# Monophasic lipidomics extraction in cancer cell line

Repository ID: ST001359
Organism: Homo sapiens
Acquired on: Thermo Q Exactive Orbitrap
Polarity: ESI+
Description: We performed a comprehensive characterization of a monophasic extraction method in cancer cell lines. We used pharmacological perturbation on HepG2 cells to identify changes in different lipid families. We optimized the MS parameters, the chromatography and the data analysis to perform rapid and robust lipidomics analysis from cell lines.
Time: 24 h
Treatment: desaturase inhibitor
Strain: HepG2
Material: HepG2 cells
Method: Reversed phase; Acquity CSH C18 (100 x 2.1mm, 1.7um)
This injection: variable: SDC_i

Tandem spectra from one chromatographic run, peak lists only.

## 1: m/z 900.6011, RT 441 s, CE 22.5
80.0227 1
98.0321 1
100.0682 2
101.9381 1
109.0131 1
158.9002 1
234.1908 1
298.9946 1
594.1637 1
819.7183 1
900.6015 100

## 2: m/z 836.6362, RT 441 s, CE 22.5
88.1120 100
184.0748 3
271.9700 3
347.1104 3
413.8085 4
533.4006 3
576.5048 15
651.5356 21

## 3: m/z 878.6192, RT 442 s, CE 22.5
81.0700 2
95.0854 3
109.1015 2
121.1012 2
239.2363 2
247.2430 2
252.2685 6
264.2682 37
272.2584 4
282.2792 4
313.2737 3
339.2895 3
341.3052 4
506.4932 11
518.4931 33
520.5079 5
536.5031 30
601.5190 100
860.6023 5

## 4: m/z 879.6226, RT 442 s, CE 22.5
66.9438 2
66.9476 4
95.0857 4
109.1014 2
252.2696 5
264.2684 36
264.2948 2
265.2722 19
272.2590 2
282.2800 5
314.2763 2
342.3082 2
506.4934 5
507.4962 10
518.4923 16
519.4973 29
521.5103 2
536.5033 13
537.5063 30
601.5201 23
602.5222 100
861.6062 6

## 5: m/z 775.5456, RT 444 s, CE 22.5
69.0700 1
85.9686 2
100.9969 1
156.9639 2
184.0731 12
199.1541 2
318.9665 2
339.2891 100
399.6976 1
453.0194 2
493.9283 2

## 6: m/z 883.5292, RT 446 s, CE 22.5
163.0970 3
184.0733 100
185.0765 5
205.9308 3
283.0183 71
433.3605 4
533.2725 3
601.5170 13
623.4988 5
821.0541 4
883.5287 14

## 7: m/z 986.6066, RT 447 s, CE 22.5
132.0443 6
163.1071 6
236.2384 10
252.2691 11
253.1301 6
264.2684 85
277.7000 6
285.1129 5
373.1226 6
444.0323 6
526.8815 6
534.5258 28
546.5259 100
548.5406 22
562.6075 7
564.5313 89
888.6370 33
959.4113 6

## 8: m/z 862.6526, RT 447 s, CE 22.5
88.1122 100
184.0745 4
255.1316 3
261.7264 3
316.2226 3
339.2905 5
587.5076 4
602.5197 27
677.5513 5
757.7407 4

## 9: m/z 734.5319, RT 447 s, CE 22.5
57.0667 1
184.0733 100
185.0772 3
186.0776 2
256.7310 1
313.2724 2
421.6977 1
549.4849 18
640.4928 1
664.0074 1
674.9302 1
734.5333 25

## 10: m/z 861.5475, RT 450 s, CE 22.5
64.8961 5
135.1169 5
184.0731 78
185.0780 6
255.3050 6
339.2899 31
341.3036 7
601.5192 100

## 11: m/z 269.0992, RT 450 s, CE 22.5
116.1431 1
149.0231 1
157.9286 1
240.7395 1
269.0993 100

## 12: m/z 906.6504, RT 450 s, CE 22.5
67.0764 2
69.9462 3
69.9494 3
81.0702 2
93.0703 2
95.0857 3
134.0828 2
138.9448 2
183.8608 2
236.2377 13
252.2690 3
264.2680 22
266.1446 2
534.5273 12
546.5244 35
548.5432 3
564.5355 29
627.5291 22
628.5372 36
629.5414 100
808.4871 51
888.6358 3

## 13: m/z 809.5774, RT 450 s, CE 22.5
184.0733 100
185.0770 27
186.0776 15
187.0807 1
207.9981 11
341.3053 1
624.5026 4
625.5195 6
809.5776 4

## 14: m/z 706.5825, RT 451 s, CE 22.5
86.0964 1
184.0733 100
185.0768 10
186.0776 8
187.0809 1

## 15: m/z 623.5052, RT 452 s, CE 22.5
238.1532 58
281.8244 57
328.3006 53
339.2901 100
387.0094 49
488.4641 48
623.5001 99

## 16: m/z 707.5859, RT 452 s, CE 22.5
86.0964 1
184.0733 100
185.0769 27
186.0778 22
187.0813 5

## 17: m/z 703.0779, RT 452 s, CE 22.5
86.0964 1
184.0732 100

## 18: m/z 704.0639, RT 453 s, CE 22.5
86.0964 2
184.0733 100
185.0768 4

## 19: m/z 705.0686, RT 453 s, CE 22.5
86.0964 2
184.0733 100
185.0768 17
186.0777 2

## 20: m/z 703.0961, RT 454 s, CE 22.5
86.0964 1
184.0733 100

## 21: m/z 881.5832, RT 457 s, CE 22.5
66.9471 3
67.0106 3
67.0583 3
71.0857 4
81.0699 3
95.0856 3
121.1014 4
218.9370 3
313.2734 30
314.2766 30
315.2810 16
316.2798 4
341.3067 5
342.3081 11
343.3108 4
394.7689 4
403.1786 4
601.5155 15
602.5212 74
603.5251 85
604.5284 100
867.6417 3

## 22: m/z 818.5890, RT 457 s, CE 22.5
95.0854 4
184.0733 6
196.0737 10
219.0577 4
271.2428 5
294.9534 4
339.2883 65
341.3047 100
363.2879 58
365.3054 61
375.1238 5
494.9940 5

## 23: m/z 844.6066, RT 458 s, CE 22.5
72.9316 5
88.1116 4
184.0736 28
196.0734 10
247.8871 5
252.2702 5
256.0758 5
264.2686 100
282.2788 8
502.4975 23
504.5132 17
520.5069 26
844.6039 23

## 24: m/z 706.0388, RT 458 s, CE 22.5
86.0963 1
184.0732 100

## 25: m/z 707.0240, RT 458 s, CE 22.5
86.0963 1
184.0731 100
185.0766 3

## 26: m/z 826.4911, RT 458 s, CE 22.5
60.0214 1
80.9472 3
86.0962 11
103.9781 1
146.9817 40
181.9165 2
184.0743 6
383.2820 2
409.1973 2
523.4741 7
545.4545 35
640.5392 2
641.5396 2
669.4462 50
681.3278 2
710.3543 2
728.5195 100

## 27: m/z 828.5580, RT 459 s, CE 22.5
65.0964 1
72.0694 1
83.0853 2
86.0964 3
95.0852 2
97.1227 1
146.9823 7
184.0730 17
239.2368 3
551.5040 100
645.4873 11
671.4478 3
723.7336 2
730.5238 9
769.4735 8
772.3605 2
775.1394 2
828.5474 3

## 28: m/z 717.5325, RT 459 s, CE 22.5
86.0965 6
146.9815 12
184.0733 100
523.4704 3
545.4529 8
669.4498 6
706.5380 7

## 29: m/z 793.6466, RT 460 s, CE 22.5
86.0963 1
114.9287 1
120.0332 1
146.9834 1
184.0733 100
211.2379 1
230.2406 1
287.2570 1
295.2861 1
295.9505 1
339.2888 11
340.2926 13
627.0527 1
706.5383 18

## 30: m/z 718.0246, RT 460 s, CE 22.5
86.0965 2
146.9817 2
184.0734 100
196.0736 1
545.4530 1
669.4503 1

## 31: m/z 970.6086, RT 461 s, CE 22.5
123.9816 4
236.2379 38
252.2697 7
264.2684 97
282.2789 9
530.5270 20
532.5424 7
543.1703 4
548.5401 100
598.8093 5
606.8845 5
710.5934 6
872.6481 32
918.9412 6

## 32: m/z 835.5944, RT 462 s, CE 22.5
86.0964 1
184.0733 100
185.0769 25
186.0778 18
651.5342 8
835.5944 6

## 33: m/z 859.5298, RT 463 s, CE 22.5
83.0856 1
120.9659 2
184.0733 100
185.0765 9
207.9979 30
209.0006 1
265.0059 1
283.0188 84
577.5191 14
599.5004 5
652.5372 3
673.5106 3
674.5187 10
772.4931 1
773.6896 1
859.5212 20

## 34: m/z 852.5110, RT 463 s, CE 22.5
85.0486 2
86.0964 5
92.9324 2
146.9819 32
160.1582 2
184.0732 5
202.9570 2
203.1864 2
549.4896 5
571.4699 37
695.3685 2
695.4644 49
754.5355 100
837.3754 2

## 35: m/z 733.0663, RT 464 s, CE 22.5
86.0963 2
184.0732 100
185.0766 3

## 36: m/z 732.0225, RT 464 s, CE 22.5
86.0963 1
184.0732 100

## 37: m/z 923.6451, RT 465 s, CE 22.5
72.0467 4
88.1120 100
542.8113 6
581.7303 6
587.8618 6
651.5336 36
673.5176 6
709.3237 5

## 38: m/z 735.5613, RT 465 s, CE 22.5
86.0963 2
184.0733 100
185.0768 35
186.0776 26
187.0809 3
735.5626 8

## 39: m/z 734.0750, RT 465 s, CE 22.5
86.0964 2
184.0732 100
185.0767 16
186.0775 1

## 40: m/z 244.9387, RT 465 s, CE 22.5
73.5602 20
74.8983 22
83.8403 28
91.2306 29
91.2358 100
101.3851 21
101.9373 22
120.6314 25
169.7712 31

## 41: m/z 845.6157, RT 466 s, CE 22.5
141.0659 2
184.0733 100
474.1745 2
551.0481 2
638.8556 2
732.5530 20
771.8581 2

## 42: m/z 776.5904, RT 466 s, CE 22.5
93.0607 1
184.0733 100
193.2375 2
253.1007 2
324.7743 2
327.1417 1
483.2477 1
518.4515 1
591.5241 2
732.5496 9

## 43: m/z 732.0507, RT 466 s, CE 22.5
86.0964 1
184.0733 100

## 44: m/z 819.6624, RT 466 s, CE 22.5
80.8811 1
100.1040 1
130.9155 1
135.9203 1
184.0733 100
241.0088 1
365.3032 2
394.9437 1
612.3466 1
612.5914 1
732.5523 15

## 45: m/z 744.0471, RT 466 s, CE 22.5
86.0965 4
146.9818 7
184.0733 100
185.0767 2
196.0732 10
549.4850 2
571.4711 4
572.4711 1
695.4631 4
696.4657 2
732.5564 3
733.5535 1

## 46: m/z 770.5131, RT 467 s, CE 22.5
86.0964 3
162.9556 3
184.0733 100
711.4374 3

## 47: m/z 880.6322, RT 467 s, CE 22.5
67.0557 1
67.0599 5
69.0700 1
81.0698 2
83.0855 2
95.0855 3
97.1011 1
109.1011 2
135.1169 1
247.2417 2
265.2526 6
339.2898 2
538.5193 7
556.5290 2
603.5347 100
604.5342 2

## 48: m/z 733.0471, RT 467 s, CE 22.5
86.0964 2
184.0733 100
185.0767 3

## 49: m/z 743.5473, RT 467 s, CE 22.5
75.0638 1
86.0964 8
98.9373 1
100.8640 1
110.0876 1
111.1472 1
119.0785 1
146.9817 18
184.0734 100
269.2170 1
308.8557 1
549.4865 3
571.4697 15
572.4763 2
602.5084 2
695.4592 11
732.5565 9

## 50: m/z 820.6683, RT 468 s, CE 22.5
86.0966 1
184.0734 100
185.0762 3
733.5601 3

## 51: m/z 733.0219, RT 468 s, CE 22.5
86.0964 2
184.0732 100
185.0768 3

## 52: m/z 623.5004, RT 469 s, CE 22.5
57.0700 10
67.0541 11
71.0855 14
76.9809 9
81.0699 15
91.0543 12
95.0855 16
131.0849 11
239.2369 15
568.4138 10
623.5048 100

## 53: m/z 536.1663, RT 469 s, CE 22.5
57.0457 1
61.0516 1
62.0079 1
62.0249 2
73.0470 3
149.0450 14
167.0554 16
216.7849 2
223.0634 8
239.0957 9
281.0503 17
299.0273 4
299.0616 100
344.9748 4
359.0292 14
363.3096 2
415.0369 29
503.1106 12

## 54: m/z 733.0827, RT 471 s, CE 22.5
86.0964 2
184.0733 100
185.0768 4

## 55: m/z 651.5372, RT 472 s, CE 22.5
51.5803 7
58.3072 8
59.2765 9
63.8764 8
75.1263 8
87.8592 9
91.2351 100
99.7013 8
112.1960 9
172.5809 10
196.5643 10
286.3353 10
404.3447 10
651.5313 22

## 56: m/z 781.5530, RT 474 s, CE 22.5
86.0963 6
146.9816 12
184.0733 100
576.5030 3
597.4855 3
598.4886 12
722.4825 8
781.5538 9

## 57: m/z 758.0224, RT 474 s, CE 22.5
86.0963 1
184.0733 100

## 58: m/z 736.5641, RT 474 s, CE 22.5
86.0963 2
184.0733 100
185.0768 46
186.0778 44
187.0813 10
188.0823 2
736.5677 9

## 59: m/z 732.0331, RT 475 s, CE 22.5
86.0963 1
184.0733 100

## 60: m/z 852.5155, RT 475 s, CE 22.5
61.9490 2
86.0967 4
146.9819 22
184.0735 6
310.0936 3
571.4696 43
574.6199 3
624.5076 4
652.5423 3
653.5445 4
695.4612 49
754.5349 100

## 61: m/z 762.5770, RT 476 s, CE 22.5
57.0702 2
69.0701 1
71.0857 2
81.0699 2
83.0855 2
85.1011 1
88.0395 1
95.0856 4
97.1011 3
109.1012 3
111.1168 1
123.1169 1
184.0733 7
185.0770 3
186.0776 3
239.2369 3
265.2524 4
313.2740 2
339.2877 2
352.2842 3
577.5189 100
578.5232 2

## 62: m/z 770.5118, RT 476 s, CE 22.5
86.0963 5
162.9556 8
184.0733 100
196.0736 2
711.4335 7

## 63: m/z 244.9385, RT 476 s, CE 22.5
60.1621 13
61.4000 16
66.4653 15
77.2853 16
77.9612 16
87.6802 22
89.2841 17
91.2313 100
91.2375 81
94.6831 17
99.9333 17
138.4646 23
158.3632 19
166.8709 17
223.3645 19
